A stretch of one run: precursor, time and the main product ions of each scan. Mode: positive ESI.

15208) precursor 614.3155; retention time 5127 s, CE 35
• 265.275 (6)
• 281.252 (8)
• 283.344 (7)
• 296.239 (9)
• 304.297 (10)
• 364.164 (7)
• 385.432 (10)
• 393.354 (6)
• 396.440 (10)
• 398.670 (7)
• 411.360 (6)
• 435.245 (7)
• 441.468 (8)
• 442.680 (9)
• 449.485 (8)
• 492.078 (12)
• 502.186 (6)
• 506.562 (6)
• 507.704 (6)
• 511.355 (12)
• 514.263 (11)
• 521.846 (19)
• 529.298 (6)
• 533.355 (11)
• 541.464 (10)
• 553.140 (17)
• 554.902 (8)
• 564.125 (7)
• 567.467 (30)
• 568.489 (6)
• 576.935 (8)
• 577.685 (15)
• 578.457 (16)
• 595.474 (100)
• 596.470 (87)
• 597.371 (22)

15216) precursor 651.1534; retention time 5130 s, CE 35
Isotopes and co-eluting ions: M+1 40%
• 271.081 (100)
• 433.086 (5)
• 519.246 (64)
• 565.247 (6)
• 632.811 (5)

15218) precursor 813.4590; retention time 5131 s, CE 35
• 284.111 (50)
• 303.957 (52)
• 322.271 (48)
• 374.967 (87)
• 425.146 (42)
• 443.188 (66)
• 486.141 (47)
• 505.381 (42)
• 513.487 (63)
• 519.509 (38)
• 520.451 (94)
• 521.653 (64)
• 533.396 (54)
• 545.549 (91)
• 546.529 (47)
• 571.830 (58)
• 595.612 (60)
• 613.601 (90)
• 614.741 (74)
• 618.861 (100)
• 638.740 (50)
• 654.856 (41)
• 693.602 (69)
• 709.259 (33)
• 716.043 (36)
• 730.045 (43)
• 739.780 (39)
• 741.663 (94)
• 743.550 (44)
• 753.461 (76)
• 761.049 (83)
• 763.573 (41)
• 769.362 (71)
• 781.322 (41)
• 795.726 (71)
• 808.836 (82)

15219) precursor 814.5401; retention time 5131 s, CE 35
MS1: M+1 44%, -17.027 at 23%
• 327.212 (23)
• 338.012 (22)
• 343.251 (16)
• 437.239 (16)
• 462.430 (17)
• 505.023 (79)
• 506.450 (52)
• 510.787 (19)
• 516.213 (32)
• 523.292 (21)
• 533.304 (29)
• 534.359 (47)
• 536.496 (26)
• 551.427 (40)
• 562.363 (27)
• 567.609 (32)
• 578.680 (44)
• 585.303 (18)
• 586.490 (29)
• 609.852 (40)
• 615.511 (19)
• 617.121 (33)
• 666.336 (16)
• 673.102 (28)
• 686.065 (23)
• 696.708 (21)
• 723.209 (25)
• 729.611 (26)
• 742.194 (23)
• 754.698 (17)
• 770.576 (18)
• 782.431 (83)
• 784.300 (21)
• 795.836 (75)
• 796.716 (100)
• 797.477 (16)

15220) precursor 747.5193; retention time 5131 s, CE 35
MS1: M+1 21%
• 218.164 (7)
• 296.320 (9)
• 321.144 (9)
• 326.222 (13)
• 356.280 (8)
• 373.212 (12)
• 375.075 (7)
• 418.240 (8)
• 421.097 (10)
• 431.058 (12)
• 449.522 (11)
• 453.166 (41)
• 463.259 (14)
• 525.060 (8)
• 535.400 (52)
• 575.640 (23)
• 583.349 (9)
• 586.957 (12)
• 591.263 (13)
• 596.875 (8)
• 612.873 (36)
• 633.538 (18)
• 638.412 (12)
• 641.536 (11)
• 655.478 (16)
• 671.201 (14)
• 673.138 (20)
• 683.204 (12)
• 687.776 (20)
• 689.681 (10)
• 701.432 (18)
• 711.560 (22)
• 715.325 (12)
• 723.785 (9)
• 729.275 (100)
• 730.217 (15)

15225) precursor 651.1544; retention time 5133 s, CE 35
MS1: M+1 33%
• 271.061 (100)
• 433.093 (6)
• 519.155 (75)
• 565.190 (5)

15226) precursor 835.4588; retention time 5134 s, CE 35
• 314.685 (14)
• 421.488 (12)
• 506.503 (15)
• 507.164 (34)
• 524.439 (16)
• 538.378 (22)
• 567.677 (10)
• 575.075 (23)
• 579.305 (13)
• 581.412 (17)
• 582.920 (15)
• 585.468 (46)
• 618.780 (18)
• 635.304 (15)
• 637.644 (15)
• 641.118 (12)
• 659.374 (19)
• 660.586 (26)
• 663.545 (22)
• 669.142 (17)
• 672.485 (20)
• 692.588 (19)
• 694.829 (23)
• 705.317 (20)
• 720.626 (20)
• 725.545 (11)
• 745.629 (11)
• 754.432 (17)
• 773.656 (13)
• 789.753 (14)
• 790.712 (11)
• 799.565 (16)
• 805.792 (10)
• 816.642 (42)
• 817.633 (100)
• 826.534 (15)

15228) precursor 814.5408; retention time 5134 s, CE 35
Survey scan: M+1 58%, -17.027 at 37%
• 259.136 (7)
• 356.417 (8)
• 442.150 (9)
• 459.362 (7)
• 478.431 (17)
• 491.382 (10)
• 505.398 (18)
• 506.911 (8)
• 515.499 (11)
• 517.056 (9)
• 523.377 (20)
• 565.158 (7)
• 597.816 (6)
• 599.594 (22)
• 600.379 (7)
• 642.074 (8)
• 647.185 (7)
• 652.312 (31)
• 673.295 (9)
• 684.295 (6)
• 739.838 (7)
• 741.534 (11)
• 750.524 (10)
• 757.892 (8)
• 760.790 (7)
• 763.906 (6)
• 768.664 (8)
• 771.754 (7)
• 778.361 (7)
• 779.409 (12)
• 782.248 (19)
• 782.868 (6)
• 788.899 (15)
• 794.724 (8)
• 796.415 (100)
• 797.116 (33)

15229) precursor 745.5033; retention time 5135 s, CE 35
• 288.279 (8)
• 300.277 (9)
• 378.066 (13)
• 381.192 (11)
• 393.307 (21)
• 408.316 (16)
• 439.343 (18)
• 449.334 (100)
• 450.438 (95)
• 465.286 (11)
• 467.512 (27)
• 468.804 (31)
• 469.556 (33)
• 484.356 (9)
• 498.653 (9)
• 534.299 (19)
• 535.397 (12)
• 541.352 (14)
• 553.675 (11)
• 554.551 (11)
• 557.467 (18)
• 561.396 (41)
• 583.095 (27)
• 591.548 (9)
• 601.651 (18)
• 603.660 (11)
• 623.268 (9)
• 625.571 (9)
• 645.206 (16)
• 661.728 (9)
• 675.521 (9)
• 701.663 (10)
• 704.036 (12)
• 709.507 (15)
• 726.830 (19)
• 727.837 (57)

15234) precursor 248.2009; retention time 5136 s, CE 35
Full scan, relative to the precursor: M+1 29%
• 104.971 (45)
• 122.007 (100)

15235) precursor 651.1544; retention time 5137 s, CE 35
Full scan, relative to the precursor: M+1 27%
• 271.056 (100)
• 433.076 (8)
• 519.220 (67)
• 565.203 (5)

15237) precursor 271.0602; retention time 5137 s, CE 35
• 119.092 (15)
• 121.028 (9)
• 135.108 (4)
• 135.915 (6)
• 137.096 (4)
• 145.011 (8)
• 153.062 (100)
• 154.048 (6)
• 162.994 (12)
• 170.971 (7)
• 173.186 (17)
• 175.070 (9)
• 177.054 (9)
• 195.162 (9)
• 197.082 (14)
• 203.036 (62)
• 211.120 (18)
• 213.098 (10)
• 215.212 (7)
• 225.141 (31)
• 227.236 (8)
• 229.017 (48)
• 230.026 (5)
• 235.257 (9)
• 243.252 (9)
• 248.065 (9)
• 252.231 (11)
• 253.144 (62)

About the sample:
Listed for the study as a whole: Petroselinum crispum, blank sample
Mass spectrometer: LTQ-FT (Thermo Fisher Scientific)
Sample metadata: cultivar: Paramount; tissue: shoot; treatment: cultivation shelf grown, 34S labeled; organism: Petroselinum crispum
Study: LC-MS analysis of parsley
